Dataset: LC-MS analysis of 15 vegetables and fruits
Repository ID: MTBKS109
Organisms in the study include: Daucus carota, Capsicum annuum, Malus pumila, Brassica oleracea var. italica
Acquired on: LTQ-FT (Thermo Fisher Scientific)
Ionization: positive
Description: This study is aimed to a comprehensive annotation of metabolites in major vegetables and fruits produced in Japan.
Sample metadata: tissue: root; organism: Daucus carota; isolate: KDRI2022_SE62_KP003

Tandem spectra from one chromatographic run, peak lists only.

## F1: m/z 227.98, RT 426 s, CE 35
186.89 100
210.10 3

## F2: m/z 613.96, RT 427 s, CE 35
327.15 43
514.83 58
524.12 37
534.11 53
540.15 19
568.17 40
572.70 31
588.54 58
589.38 100
595.85 89
598.89 23

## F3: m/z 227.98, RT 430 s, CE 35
186.92 100
210.08 2

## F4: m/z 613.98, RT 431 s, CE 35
358.13 14
371.27 24
505.51 37
567.68 39
571.07 50
581.58 15
585.68 50
595.59 100
596.71 77

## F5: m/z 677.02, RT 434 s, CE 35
584.95 12
597.45 20
604.79 14
612.75 25
631.07 100
663.75 52

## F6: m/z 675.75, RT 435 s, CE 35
577.05 15
625.24 37
635.80 86
639.70 100
657.66 67

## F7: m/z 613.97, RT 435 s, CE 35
356.29 12
381.17 15
438.89 35
468.93 16
486.76 63
549.90 14
552.52 28
565.82 99
567.85 47
578.12 9
582.78 67
595.90 100
599.37 43
613.93 10

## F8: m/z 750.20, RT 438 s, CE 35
400.31 19
676.92 78
718.44 41
731.89 100

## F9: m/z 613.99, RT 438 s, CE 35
441.90 31
478.88 43
567.07 55
567.70 100
595.24 15

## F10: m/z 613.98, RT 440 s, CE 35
356.84 44
466.29 82
491.98 100
552.87 29
575.95 82
593.22 49
596.18 80
596.80 44
606.78 57

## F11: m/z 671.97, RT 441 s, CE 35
342.44 21
467.19 33
475.11 25
537.21 57
610.63 100
630.48 51
634.76 26
640.80 57
669.77 53

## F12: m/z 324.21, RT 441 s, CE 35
212.04 2
213.05 4
268.15 40
269.12 100
307.28 3

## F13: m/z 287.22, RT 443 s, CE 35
105.01 6
107.18 6
110.95 16
125.00 11
149.17 15
160.96 10
162.98 9
175.55 7
187.01 12
188.97 10
193.22 6
199.04 57
202.99 7
211.07 8
213.22 18
222.97 12
225.06 48
227.03 16
230.95 17
241.10 19
245.89 33
251.18 11
256.97 9
259.31 13
269.15 100
270.02 11
271.06 6
279.12 7

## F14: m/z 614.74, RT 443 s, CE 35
283.12 20
357.84 14
441.61 49
568.75 11
573.19 40
573.95 100
590.91 21
593.62 69
596.56 70
597.48 47

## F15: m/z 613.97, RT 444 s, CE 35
307.52 61
544.50 54
549.87 25
567.77 100
585.05 53
595.58 28

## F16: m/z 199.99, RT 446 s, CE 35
158.82 100
176.83 3
181.89 5

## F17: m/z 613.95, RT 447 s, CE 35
221.05 69
269.16 64
309.40 34
355.31 42
356.91 22
357.91 41
483.72 41
485.24 83
535.05 31
543.36 27
567.81 68
572.20 83
572.85 19
591.52 24
595.91 47
596.67 100

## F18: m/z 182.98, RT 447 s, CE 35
141.80 100
164.97 2

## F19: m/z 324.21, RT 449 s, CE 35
212.05 3
268.13 100

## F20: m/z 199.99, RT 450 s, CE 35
158.80 100
176.80 2

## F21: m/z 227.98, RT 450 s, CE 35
186.84 100
210.09 3

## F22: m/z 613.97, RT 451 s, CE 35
269.08 19
284.20 48
358.19 46
482.81 97
488.32 17
524.78 26
528.82 69
572.92 17
596.86 100

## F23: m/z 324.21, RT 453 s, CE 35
212.03 3
268.09 100

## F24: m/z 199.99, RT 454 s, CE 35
158.90 100
176.72 4
181.85 6

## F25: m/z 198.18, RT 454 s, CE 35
66.91 13
68.87 41
70.95 20
71.93 18
78.81 23
80.82 60
82.94 100
85.92 20
92.95 47
94.93 61
96.88 89
99.82 34
106.94 64
108.87 13
110.83 42
113.97 45
120.93 60
123.04 11
124.03 9
125.00 32
127.99 26
134.97 17
138.99 14
156.06 21
156.95 20
163.09 15
180.13 20
181.10 12

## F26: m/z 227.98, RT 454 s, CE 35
186.81 100
204.88 3
210.11 4

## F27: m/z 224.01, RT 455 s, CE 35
89.06 2
122.97 4
128.12 2
152.32 3
153.17 3
161.95 3
164.99 2
176.09 2
177.93 9
180.25 5
181.11 2
182.92 100
194.23 4
196.12 6
200.67 6
203.11 6
204.06 7
204.97 2
206.04 19
207.06 28
208.03 56
209.07 2
209.94 10
224.24 3

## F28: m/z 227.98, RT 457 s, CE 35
186.79 100

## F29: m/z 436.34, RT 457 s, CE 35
167.87 4
203.11 4
261.75 4
278.90 2
360.97 3
363.67 4
379.42 3
380.84 2
382.98 5
391.09 48
391.99 100
392.62 3
396.21 5
413.83 2
418.86 23
419.77 3
421.66 4
428.00 4

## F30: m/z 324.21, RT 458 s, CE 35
211.98 2
213.11 3
268.21 37
269.14 100
306.97 2

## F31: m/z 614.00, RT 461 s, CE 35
357.72 27
490.37 39
499.92 41
523.11 27
543.80 33
559.76 65
568.43 100
577.40 37
595.88 53

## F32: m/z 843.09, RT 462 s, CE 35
636.19 21
748.79 100
754.72 44
796.99 95
824.71 29

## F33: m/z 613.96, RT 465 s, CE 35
358.34 63
472.86 100
533.99 30
536.74 57
551.92 25
596.16 37

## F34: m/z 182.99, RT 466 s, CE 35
104.90 2
141.78 100
159.74 2
164.99 2

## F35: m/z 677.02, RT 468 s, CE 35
597.70 53
630.54 24
631.63 34
635.66 10
636.57 11
638.48 7
641.16 17
644.30 25
645.07 100
659.21 27

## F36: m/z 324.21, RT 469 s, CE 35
213.16 2
268.06 38
269.15 100
306.94 3

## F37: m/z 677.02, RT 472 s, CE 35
357.89 11
492.59 11
509.02 22
549.90 14
558.84 17
568.80 60
587.08 33
636.63 59
646.41 19
658.92 100

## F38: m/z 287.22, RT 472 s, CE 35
94.94 8
122.91 13
124.99 18
133.11 7
149.01 20
156.97 6
158.98 10
160.03 8
161.11 12
163.06 24
174.73 10
177.24 11
185.04 7
186.93 11
189.07 8
190.93 7
199.15 8
201.32 8
205.04 12
213.09 10
222.97 9
225.01 39
229.18 6
241.18 9
243.00 15
245.76 30
259.18 32
269.15 100

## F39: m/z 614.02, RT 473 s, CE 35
222.99 100
281.00 72
355.27 72
356.12 28
381.91 72
547.58 82
551.24 66
568.11 97
569.76 31
572.84 52
578.80 31
585.47 86
588.69 87
596.43 91
597.84 84

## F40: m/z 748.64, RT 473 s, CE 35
700.12 53
704.58 100
712.09 27
718.92 30
730.63 17

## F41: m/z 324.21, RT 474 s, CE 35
212.10 3
268.11 100

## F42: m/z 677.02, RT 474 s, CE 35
558.92 53
640.27 100
658.80 65

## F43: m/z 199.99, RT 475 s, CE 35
158.86 100
176.68 2
182.01 4

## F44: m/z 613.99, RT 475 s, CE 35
356.37 68
483.96 23
491.87 64
522.12 64
567.60 62
573.35 49
576.99 36
585.11 31
590.50 100
595.91 62

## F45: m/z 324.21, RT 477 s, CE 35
212.09 2
268.14 100

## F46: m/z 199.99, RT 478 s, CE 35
158.82 100
176.75 2
182.00 2

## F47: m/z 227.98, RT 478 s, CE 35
186.89 100
210.02 3

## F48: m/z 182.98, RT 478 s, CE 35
104.92 3
141.79 100
165.04 2

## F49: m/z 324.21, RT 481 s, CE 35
212.01 3
268.14 100

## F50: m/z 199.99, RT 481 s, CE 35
158.81 100
181.96 6

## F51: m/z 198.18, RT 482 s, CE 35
66.82 17
68.83 49
70.92 11
71.91 22
78.94 29
80.90 50
82.84 89
84.95 9
85.90 20
92.96 37
94.98 40
96.79 100
99.97 44
106.20 11
106.97 52
108.98 10
110.85 35
114.02 33
120.87 49
124.89 25
127.94 21
134.99 14
139.00 11
141.87 11
156.00 13
156.81 11
163.13 17
180.09 25
